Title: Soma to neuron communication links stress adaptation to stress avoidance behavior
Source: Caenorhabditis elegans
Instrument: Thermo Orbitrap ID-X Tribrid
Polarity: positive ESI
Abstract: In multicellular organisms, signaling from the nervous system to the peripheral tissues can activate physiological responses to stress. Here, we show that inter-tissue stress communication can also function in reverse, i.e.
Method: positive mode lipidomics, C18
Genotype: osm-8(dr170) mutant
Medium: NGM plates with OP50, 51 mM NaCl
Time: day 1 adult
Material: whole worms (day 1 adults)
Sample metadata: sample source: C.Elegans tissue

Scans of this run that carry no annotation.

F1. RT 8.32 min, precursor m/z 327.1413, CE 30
54.2772 77
65.5962 76
70.4119 69
71.1671 89
78.8116 100
82.3429 79
91.5857 83
169.1330 89
229.3057 76
268.4541 91

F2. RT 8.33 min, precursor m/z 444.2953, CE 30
58.0440 31
59.0601 41
84.0646 31
88.1121 100
102.1273 46

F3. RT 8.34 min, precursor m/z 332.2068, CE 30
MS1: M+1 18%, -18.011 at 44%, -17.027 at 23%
54.5646 50
76.9054 42
83.1602 49
88.1114 100
99.3270 41
301.4271 47

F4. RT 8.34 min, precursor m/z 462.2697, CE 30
69.0696 30
88.1121 100
102.1279 63
123.0806 41
131.8404 35
211.7503 32
253.1106 33
393.0699 33
460.4492 33

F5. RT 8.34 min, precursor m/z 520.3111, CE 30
59.0603 41
74.0799 36
88.1119 100
344.0348 38

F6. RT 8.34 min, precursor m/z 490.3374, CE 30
53.0414 29
59.0605 54
59.9413 27
88.1120 100
101.1006 28

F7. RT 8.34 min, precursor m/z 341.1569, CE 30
58.0609 77
74.0556 96
125.8795 100
205.9551 79
212.2224 92
295.2066 95

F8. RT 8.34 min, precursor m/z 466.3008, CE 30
88.1116 94
101.0602 100
125.9924 86
151.9868 93
434.4464 83
444.3614 84

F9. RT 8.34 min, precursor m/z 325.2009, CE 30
57.9449 95
73.4150 100
90.4082 92
119.6360 92
132.8174 87
228.1846 85

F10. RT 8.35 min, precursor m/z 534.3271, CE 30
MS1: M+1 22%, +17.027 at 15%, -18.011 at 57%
58.4216 49
59.0602 66
60.8745 48
88.1119 100
120.8858 56

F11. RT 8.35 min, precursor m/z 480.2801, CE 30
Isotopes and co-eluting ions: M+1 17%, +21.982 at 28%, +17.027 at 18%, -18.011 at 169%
59.0604 70
68.9294 51
88.1119 100
121.9804 46
380.3899 48

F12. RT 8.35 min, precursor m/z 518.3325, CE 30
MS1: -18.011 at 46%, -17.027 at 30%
59.0601 86
74.0969 53
88.1120 100
102.1271 52
149.9676 44
221.8133 42
269.8146 44

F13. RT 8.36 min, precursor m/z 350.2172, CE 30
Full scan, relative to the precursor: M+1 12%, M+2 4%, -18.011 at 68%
68.5557 74
80.4070 87
82.3715 88
87.0005 83
92.9955 80
100.4755 100
281.1198 92

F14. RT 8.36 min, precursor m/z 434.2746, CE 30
74.0965 58
88.1122 100
113.1387 36
298.8239 46
305.9452 46
384.2462 44

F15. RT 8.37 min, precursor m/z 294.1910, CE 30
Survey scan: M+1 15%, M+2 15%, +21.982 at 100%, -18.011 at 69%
57.4567 100
98.7710 89
218.9146 98

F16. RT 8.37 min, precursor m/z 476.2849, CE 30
59.0601 75
88.1118 100
175.9740 37
191.1688 38

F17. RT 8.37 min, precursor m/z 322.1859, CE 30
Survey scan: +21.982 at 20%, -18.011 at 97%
52.2737 100
55.0823 86

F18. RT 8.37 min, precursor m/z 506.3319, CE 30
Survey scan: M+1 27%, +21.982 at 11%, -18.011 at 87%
57.6437 25
82.2440 28
88.1120 100
99.0437 32
123.0805 32

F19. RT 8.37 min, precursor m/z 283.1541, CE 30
79.4310 84
144.8113 82
160.3323 82
180.8296 86
260.9807 100

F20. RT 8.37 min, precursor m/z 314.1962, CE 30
55.0553 69
80.1143 80
88.1116 100
277.7737 85

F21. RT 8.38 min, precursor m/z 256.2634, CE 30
55.8199 13
73.3244 14
111.0444 14
256.2634 100

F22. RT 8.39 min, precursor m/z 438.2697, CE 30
52.0623 41
89.0596 69
133.0863 100
387.3788 44

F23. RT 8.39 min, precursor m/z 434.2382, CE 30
74.0961 35
88.1120 100
127.0083 33
227.9253 36
228.9722 37
359.4345 33

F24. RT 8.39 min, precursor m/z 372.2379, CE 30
59.0608 23
88.1120 100
125.0940 19
300.1432 28

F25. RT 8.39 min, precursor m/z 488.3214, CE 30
58.8181 40
88.1119 100
98.5903 48
111.0230 43
210.9723 42

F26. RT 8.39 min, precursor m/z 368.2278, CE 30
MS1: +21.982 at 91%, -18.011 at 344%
58.3183 83
58.6695 82
65.7495 84
65.7966 93
66.5388 87
74.0497 100
77.6985 95
82.2138 82
86.6834 81
139.0474 81
147.7071 86
171.2825 97

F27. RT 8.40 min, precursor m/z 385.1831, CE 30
82.9018 47
88.1117 50
97.0648 68
109.0647 100
113.8613 43
264.1628 52

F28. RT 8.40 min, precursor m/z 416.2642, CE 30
58.7814 23
63.7199 28
68.5809 24
74.0964 31
88.1121 100
98.3794 26
350.9235 24

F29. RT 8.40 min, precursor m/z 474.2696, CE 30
59.0603 60
71.2608 31
88.1119 100
280.6988 26

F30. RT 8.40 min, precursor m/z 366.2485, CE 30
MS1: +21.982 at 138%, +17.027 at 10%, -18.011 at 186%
50.9880 89
89.1240 96
249.8237 100

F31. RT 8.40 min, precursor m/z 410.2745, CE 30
88.1116 53
126.1278 100
169.0893 42
284.2942 92
293.0082 43
381.7822 43

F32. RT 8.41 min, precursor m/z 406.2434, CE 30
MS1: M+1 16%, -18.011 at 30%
56.0171 56
88.1120 100
139.9971 57
161.0337 51

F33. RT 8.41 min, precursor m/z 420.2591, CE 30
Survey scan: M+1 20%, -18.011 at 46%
57.9607 55
59.0603 100
74.0964 70
88.1119 71
99.0439 76
113.0604 71
274.3386 62
326.2497 54

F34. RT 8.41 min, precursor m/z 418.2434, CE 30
59.0605 48
74.0964 41
88.1120 100
97.0648 39
97.8792 36
114.8536 32
292.9424 35

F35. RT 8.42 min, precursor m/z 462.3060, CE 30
55.0279 29
88.1117 100
102.1277 38
367.2837 41
428.8152 33

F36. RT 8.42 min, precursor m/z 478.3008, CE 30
70.9302 11
86.9027 12
88.1118 100
99.0437 12

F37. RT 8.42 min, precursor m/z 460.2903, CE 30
88.1121 92
102.1273 63
119.0852 71
135.0803 46
159.0656 100
239.9550 36
383.3172 77

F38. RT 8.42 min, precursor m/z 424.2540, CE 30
102.1211 64
123.9779 56
133.0852 100
141.9202 59
269.2426 67
365.2639 65

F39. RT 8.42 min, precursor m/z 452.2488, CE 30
89.0597 100
106.1225 60
133.0859 70
239.1500 81

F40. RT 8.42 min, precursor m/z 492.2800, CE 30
59.0607 34
74.0966 28
88.1118 56
96.8787 33
99.0438 34
102.1279 100
123.0798 39
132.1378 31
149.0235 68
188.8217 31
272.3246 35

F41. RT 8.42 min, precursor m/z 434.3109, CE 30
59.0604 33
74.0962 65
88.1121 100
97.0651 35
319.2939 32

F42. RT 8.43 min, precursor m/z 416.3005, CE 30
51.2223 25
73.6844 27
88.1122 100
93.3140 26
111.5223 32
288.3374 27

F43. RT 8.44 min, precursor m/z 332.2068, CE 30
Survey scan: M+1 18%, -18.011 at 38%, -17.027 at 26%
55.6552 53
76.6943 51
88.1123 100
90.5374 64
108.1540 51
161.6563 51
169.0852 59
251.2189 59
267.5070 54

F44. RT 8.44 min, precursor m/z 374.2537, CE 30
74.0964 52
88.1120 100
97.9072 34
103.8511 31
109.1017 38
123.0809 35
341.1507 30

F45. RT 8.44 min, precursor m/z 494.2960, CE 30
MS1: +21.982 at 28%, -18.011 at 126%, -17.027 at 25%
58.1320 100
59.5847 98
83.0204 95
181.0502 98
182.7004 95

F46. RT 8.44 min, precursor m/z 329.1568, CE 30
87.6802 61
89.8064 52
142.9585 58
144.4177 62
329.1543 100

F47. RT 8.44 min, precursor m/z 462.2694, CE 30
88.1121 100
102.1274 67
169.0855 47
223.8772 35
240.2607 43

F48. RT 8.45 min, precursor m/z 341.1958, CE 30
60.4409 91
88.2551 100
100.5637 94
236.4765 98

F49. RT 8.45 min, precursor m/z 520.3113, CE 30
59.0606 69
88.1119 100
116.0115 44
231.0237 48
371.8089 45
426.2800 41
434.8223 51

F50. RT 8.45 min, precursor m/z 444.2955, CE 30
88.1121 100
164.9161 44
166.8877 47
307.6718 43

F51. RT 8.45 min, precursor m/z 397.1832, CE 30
74.7346 100
161.1730 94
176.3333 97
224.1294 93
240.6616 85
291.7036 91

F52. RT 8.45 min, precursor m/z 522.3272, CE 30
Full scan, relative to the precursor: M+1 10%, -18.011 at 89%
83.3574 58
88.1118 100
97.0639 68
124.0261 65
152.4079 60
166.3030 61
180.2570 61

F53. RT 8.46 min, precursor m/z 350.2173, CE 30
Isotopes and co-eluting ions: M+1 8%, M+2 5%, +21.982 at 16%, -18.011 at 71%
65.0115 100
100.8545 91
158.9784 93

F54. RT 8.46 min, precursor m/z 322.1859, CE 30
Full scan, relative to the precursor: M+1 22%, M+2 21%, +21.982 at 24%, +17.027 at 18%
53.2139 90
66.5426 88
67.3131 90
77.4647 100
77.8665 96
97.5800 98
100.2724 99
102.1963 87
104.2865 90
208.3605 90
319.3798 100

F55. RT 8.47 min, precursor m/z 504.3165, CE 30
59.0603 41
74.9787 34
83.9720 31
88.1120 100
93.9303 30
127.0759 34
289.1910 28
390.9972 35

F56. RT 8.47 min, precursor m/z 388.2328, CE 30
53.9708 16
86.8745 15
88.1118 100
385.2784 17

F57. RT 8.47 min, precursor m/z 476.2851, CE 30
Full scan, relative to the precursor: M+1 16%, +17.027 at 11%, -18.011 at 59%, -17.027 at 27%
52.0806 49
59.0604 100
88.1122 99
109.0169 54
254.1137 54
425.1600 60

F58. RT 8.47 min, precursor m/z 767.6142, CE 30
86.0965 5
88.1123 3
146.1173 23
184.0732 100
185.0769 13
340.3199 10
767.6203 21

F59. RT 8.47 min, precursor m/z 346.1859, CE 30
59.0604 100
88.1122 88
113.0600 58
193.8063 52
194.9256 53
297.1097 54
326.8957 54

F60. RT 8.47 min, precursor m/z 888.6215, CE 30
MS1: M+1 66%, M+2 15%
119.0853 5
137.0344 4
166.8833 4
184.0733 100
221.1779 5
384.4442 4

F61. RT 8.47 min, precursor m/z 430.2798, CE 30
72.5686 34
75.9540 28
79.8524 26
88.1120 100
102.1278 40
125.5386 26
152.7769 24
342.4316 31

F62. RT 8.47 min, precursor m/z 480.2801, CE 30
52.3193 63
62.0601 74
67.6135 53
67.7736 55
84.7889 71
270.6616 65
380.3915 100

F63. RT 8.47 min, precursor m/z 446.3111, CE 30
88.1122 100
102.1277 30
123.0805 34
149.0236 51

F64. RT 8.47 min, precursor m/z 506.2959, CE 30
88.1121 100
99.0441 38
137.0965 32
168.0470 27
376.8689 31
453.6969 29
467.4695 29

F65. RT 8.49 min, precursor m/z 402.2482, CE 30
60.0758 28
74.0963 42
88.1121 100
102.1278 49
164.0619 34

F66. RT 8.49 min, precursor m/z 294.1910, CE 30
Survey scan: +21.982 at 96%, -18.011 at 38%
87.9480 100
130.1462 97
144.9004 90
252.9384 93

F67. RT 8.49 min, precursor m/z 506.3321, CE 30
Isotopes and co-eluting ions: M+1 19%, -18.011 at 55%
59.0602 42
79.0549 31
79.0990 34
88.1120 100
123.0804 51
349.2427 34

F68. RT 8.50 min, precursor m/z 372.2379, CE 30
88.1120 100
204.2162 25
213.1181 21
324.8188 22

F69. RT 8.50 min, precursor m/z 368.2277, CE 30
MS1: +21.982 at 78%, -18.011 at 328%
50.7061 81
54.8402 84
88.1125 100
111.5757 91
117.6216 89
159.0452 82
199.7550 95

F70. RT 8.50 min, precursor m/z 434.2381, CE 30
74.0962 68
88.1120 100
124.8523 49
161.8536 49
180.8065 46

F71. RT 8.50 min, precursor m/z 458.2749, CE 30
88.1120 100
113.5164 38
161.6193 36
167.6446 37
173.3305 31
182.2861 35
358.2160 31

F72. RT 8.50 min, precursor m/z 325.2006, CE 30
79.9201 72
85.9660 73
102.1302 81
123.0803 100
252.0430 74

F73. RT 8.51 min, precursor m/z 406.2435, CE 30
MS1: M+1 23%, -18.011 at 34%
57.5885 86
65.6562 84
67.0011 81
67.6138 91
88.1117 100
241.7730 86

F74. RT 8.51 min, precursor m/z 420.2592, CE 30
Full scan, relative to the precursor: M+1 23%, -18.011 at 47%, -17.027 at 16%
53.9778 75
64.0030 68
88.1118 100
123.0812 77
174.9970 82
301.7419 76
345.1437 79

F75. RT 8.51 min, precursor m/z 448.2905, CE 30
54.0112 14
88.1120 100
149.0229 43
380.1514 16

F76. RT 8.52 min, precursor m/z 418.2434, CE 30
54.2455 63
56.2727 53
57.0340 64
81.2846 62
87.6290 68
88.1116 100
102.4442 63
165.0674 63

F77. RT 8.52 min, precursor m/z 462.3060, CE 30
59.0607 65
87.0303 47
88.1119 100
97.0649 58
102.1275 76
292.2022 43
383.4363 54

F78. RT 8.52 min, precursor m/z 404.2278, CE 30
50.8050 27
88.1122 100
114.6047 31
115.0739 32
333.2528 31

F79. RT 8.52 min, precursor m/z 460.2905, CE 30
59.0602 82
88.1117 66
102.1278 54
113.0301 38
119.0861 85
128.8566 35
159.0662 100
268.2779 39

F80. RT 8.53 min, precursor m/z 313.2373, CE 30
59.0605 100
82.2521 80
100.5440 75
190.0756 72
263.4869 69
267.1276 71

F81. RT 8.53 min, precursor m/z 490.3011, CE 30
55.0308 37
81.1117 41
88.1123 100
180.1891 43
302.1892 46
341.0505 46
356.8534 40
385.2175 40

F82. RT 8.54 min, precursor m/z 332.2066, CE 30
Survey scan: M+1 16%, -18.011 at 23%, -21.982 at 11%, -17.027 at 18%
88.1117 100
169.0854 93
260.0044 62
265.2776 55

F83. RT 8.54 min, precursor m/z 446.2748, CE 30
52.7362 24
88.1119 100
102.1280 28
121.3912 23
426.6068 30

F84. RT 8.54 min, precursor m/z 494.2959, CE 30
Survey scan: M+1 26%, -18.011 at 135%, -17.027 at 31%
59.0604 100
87.3488 94
175.0247 94
227.5159 95

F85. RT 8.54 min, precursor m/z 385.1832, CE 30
50.0770 71
88.1115 100
97.0643 84
109.0647 83
191.1792 79

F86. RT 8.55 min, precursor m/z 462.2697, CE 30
59.0605 53
87.0128 44
88.1115 100
102.1278 68

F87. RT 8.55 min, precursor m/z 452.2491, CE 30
88.1121 93
133.0862 100
298.0317 61
327.9299 65
371.0524 66

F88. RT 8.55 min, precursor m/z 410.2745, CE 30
50.1747 83
50.5763 80
77.3509 78
131.0706 82
156.2048 80
284.2940 100
296.4514 82

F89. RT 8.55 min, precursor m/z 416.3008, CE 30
65.8118 36
71.7331 37
88.1119 100
94.4806 43
167.5409 34
184.6292 45

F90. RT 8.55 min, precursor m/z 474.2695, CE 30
88.1118 100
297.8531 50
344.9751 55
350.4190 54
362.0065 55

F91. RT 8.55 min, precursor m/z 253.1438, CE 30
64.2581 71
64.6071 68
83.3216 85
87.5100 79
89.8153 81
92.5197 81
95.0566 77
116.4666 75
154.4703 85
186.5479 100
